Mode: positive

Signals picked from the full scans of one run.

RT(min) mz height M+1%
13.96 101.010 1.4e1 -
13.97 165.989 2.1e1 -
13.97 487.334 1.0e1 -
13.98 100.012 2.4e1 -
13.98 795.538 8.1e0 -
13.99 117.962 1.4e1 -
13.99 620.614 1.1e1 -
13.99 102.508 7.1e0 -
13.99 113.015 3.1e1 -
13.99 156.991 1.5e1 -
13.99 178.992 1.1e1 -
13.99 114.018 9.1e0 -
14.00 182.966 4.2e1 -
14.00 144.980 1.4e1 -
14.01 142.994 2.1e1 -
14.02 223.985 2.5e1 -
14.02 834.603 1.4e1 -
14.02 146.979 8.1e0 -
14.03 125.968 1.2e1 -
14.03 153.953 7.2e0 -
14.04 112.518 3.9e1 -
14.04 337.273 1.3e1 -
14.05 243.883 5.1e1 -
14.05 364.339 7.1e0 -
14.05 244.881 1.5e1 -
14.05 616.599 1.2e1 -
14.05 114.013 1.1e1 -
14.06 113.966 2.0e1 -
14.07 256.917 1.9e1 -
14.07 158.959 1.3e1 -
14.07 464.431 1.0e1 -
14.09 550.529 9.1e0 -
14.10 138.975 1.2e1 -
14.10 421.346 9.1e0 -
14.11 751.526 1.1e1 -
14.11 466.419 1.8e1 -
14.12 284.910 2.6e1 -
14.12 100.010 2.0e1 -
14.12 183.963 9.4e0 -
14.14 100.959 8.3e0 -
